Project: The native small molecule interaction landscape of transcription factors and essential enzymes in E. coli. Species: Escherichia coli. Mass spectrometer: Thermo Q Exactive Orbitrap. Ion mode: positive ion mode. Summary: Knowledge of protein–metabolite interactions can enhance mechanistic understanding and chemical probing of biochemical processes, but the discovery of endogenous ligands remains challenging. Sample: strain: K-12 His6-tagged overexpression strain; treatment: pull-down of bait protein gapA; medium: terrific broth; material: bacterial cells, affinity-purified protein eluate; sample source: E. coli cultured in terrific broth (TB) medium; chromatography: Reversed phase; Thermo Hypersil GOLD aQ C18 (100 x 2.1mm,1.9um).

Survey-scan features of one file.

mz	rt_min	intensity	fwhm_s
676.498	8.32	5.5e5	5
632.472	8.32	4.4e5	6
487.392	8.32	3.6e5	15
292.180	8.32	1.9e5	56
660.503	8.34	8.4e5	6
588.446	8.34	2.4e5	6
472.401	8.36	2.1e5	28
617.480	8.36	2.0e5	6
548.289	8.38	1.4e6	5
1396.915	8.38	2.7e5	5
1000.682	8.40	6.7e6	5
956.656	8.40	6.4e6	5
1044.708	8.40	6.3e6	5
1088.734	8.40	5.4e6	5
912.630	8.40	4.9e6	5
1132.761	8.40	4.3e6	5
1016.677	8.40	3.5e6	6
1060.703	8.40	3.3e6	5
1176.787	8.40	3.2e6	5
1104.729	8.40	3.2e6	5
972.651	8.40	2.9e6	6
1148.755	8.40	2.8e6	5
868.603	8.40	2.4e6	5
1220.813	8.40	2.2e6	5
928.624	8.40	2.1e6	5
1192.781	8.40	1.9e6	5
1236.808	8.40	1.7e6	5
1265.863	8.40	1.3e6	5
1264.839	8.40	1.3e6	6
1178.819	8.40	1.3e6	6
824.577	8.40	1.1e6	5
1309.894	8.40	1.0e6	5
884.598	8.40	9.9e5	5
1308.865	8.40	9.5e5	6
1134.795	8.40	9.4e5	7
1280.833	8.40	8.5e5	5
1324.859	8.40	8.3e5	4
1222.845	8.40	7.8e5	6
1353.919	8.40	7.5e5	6
1352.890	8.40	6.2e5	5
1397.943	8.40	3.9e5	7
1368.885	8.40	3.3e5	5
118.087	8.42	7.5e5	7
532.421	8.42	2.1e5	34
938.675	8.43	7.6e5	5
954.670	8.43	4.8e5	5
894.649	8.45	1.4e6	6
910.644	8.45	1.2e6	6
1058.723	8.45	5.9e5	6
1102.750	8.45	5.3e5	6
1118.744	8.45	4.5e5	9
1206.796	8.45	2.8e5	8
487.405	8.45	2.5e5	21
806.597	8.47	6.5e6	6
822.591	8.47	3.9e6	6
850.623	8.47	3.3e6	6
866.618	8.47	2.1e6	5
1014.698	8.47	7.1e5	5
926.645	8.47	6.2e5	5
970.673	8.47	5.9e5	6
1030.693	8.47	5.2e5	6
1074.718	8.47	5.0e5	6
792.580	8.47	4.3e5	7
1146.774	8.47	3.9e5	5
986.666	8.47	3.7e5	5
762.571	8.49	9.4e6	6
778.565	8.49	5.2e6	6
298.346	8.49	4.8e5	13
727.459	8.49	4.8e5	5
1280.891	8.49	1.8e5	5
718.545	8.51	1.2e7	6
734.539	8.51	8.2e6	6
704.529	8.51	1.1e6	5
683.432	8.51	6.4e5	6
307.258	8.51	2.3e5	9
321.183	8.51	1.9e5	8
674.518	8.53	1.3e7	6
690.513	8.53	7.3e6	6
660.503	8.53	1.3e6	6
639.406	8.53	9.3e5	7
223.254	8.53	8.7e5	20
333.204	8.53	5.1e5	27
118.151	8.53	2.7e5	10
199.216	8.53	1.8e5	23
630.492	8.55	1.1e7	6
646.487	8.55	6.5e6	6
602.461	8.55	3.3e6	6
118.156	8.55	1.5e6	12
616.477	8.55	1.1e6	6
551.354	8.55	8.5e5	6
595.380	8.55	8.5e5	5
586.466	8.57	4.1e6	5
558.435	8.57	1.7e6	6
572.451	8.57	1.2e6	5
507.328	8.57	7.4e5	5
567.328	8.57	5.4e5	8
523.302	8.57	4.5e5	5
528.425	8.57	4.2e5	5
611.354	8.57	4.2e5	7
405.277	8.57	2.9e5	41
518.311	8.57	1.9e5	9
285.172	8.59	5.7e5	22
240.222	8.59	1.9e5	13
283.173	8.61	4.0e5	29
235.139	8.63	1.0e6	12
301.214	8.63	9.4e5	28
118.158	8.63	6.1e5	7
118.089	8.65	1.8e6	15
286.292	8.65	7.4e5	3
285.289	8.67	2.1e6	8
235.144	8.67	1.1e6	41
450.319	8.67	2.8e5	22
733.564	8.67	2.7e5	7
704.529	8.69	4.9e5	9
118.225	8.69	3.2e5	19
317.210	8.71	8.1e5	34
748.555	8.71	6.0e5	9
644.508	8.71	5.3e5	8
688.534	8.73	6.4e5	9
732.560	8.73	6.4e5	9
776.586	8.73	5.6e5	8
118.157	8.74	2.1e6	19
166.086	8.74	4.3e5	23
172.132	8.74	2.6e5	20
625.370	8.74	2.3e5	8
235.335	8.78	1.2e6	10
819.656	8.78	2.8e5	17
140.104	8.82	1.7e6	5
235.333	8.82	1.5e6	50
269.185	8.82	5.7e5	31
502.413	8.82	2.8e5	7
119.161	8.82	2.2e5	9
487.392	8.84	2.6e5	9
738.424	8.86	1.3e7	6
754.419	8.86	1.1e7	5
118.157	8.88	2.0e6	19
152.070	8.88	9.3e5	71
164.143	8.88	3.1e5	14
118.154	8.92	6.8e5	9
118.020	8.92	3.0e5	22
278.252	8.96	2.6e5	13
241.230	8.98	2.5e5	15
1377.091	9.00	2.3e5	49
118.087	9.02	1.7e6	10
421.272	9.05	3.0e5	45
518.310	9.05	2.4e5	13
118.096	9.07	4.3e5	29
544.503	9.07	3.4e5	6
121.130	9.09	2.6e5	10
156.078	9.11	2.7e6	6
257.219	9.11	1.2e6	35
238.246	9.11	7.2e5	42
117.986	9.11	4.2e5	64
222.148	9.11	3.6e5	34
194.117	9.13	3.4e5	52
118.088	9.17	1.9e6	36
118.020	9.29	3.0e5	38
140.104	9.30	1.6e6	8
234.853	9.30	2.5e5	10
118.157	9.32	1.9e6	21
269.185	9.32	3.9e5	20
128.143	9.32	3.2e5	35
118.092	9.32	3.1e5	8
118.152	9.32	2.5e5	12
518.311	9.34	2.2e5	7
166.086	9.36	3.8e5	24
121.130	9.38	3.7e5	5
118.160	9.40	2.1e5	12
249.253	9.42	2.4e5	7
118.089	9.48	1.4e6	15
487.392	9.50	2.4e5	10
118.076	9.50	2.1e5	9
504.392	9.50	1.9e5	18
121.130	9.52	2.2e5	8
235.143	9.54	1.4e6	20
238.245	9.54	7.5e5	30
307.258	9.56	3.0e5	23
118.089	9.57	1.5e6	7
181.105	9.57	2.0e5	17
487.405	9.61	3.8e5	34
128.143	9.61	3.0e5	10
313.320	9.71	1.0e6	14
780.617	9.75	3.0e5	5
140.104	9.77	2.3e6	6
156.078	9.77	2.2e6	7
118.087	9.82	7.5e5	8
222.148	9.84	2.5e5	7
1377.091	9.84	2.1e5	6
501.406	9.86	7.3e5	14
307.258	9.86	3.0e5	16
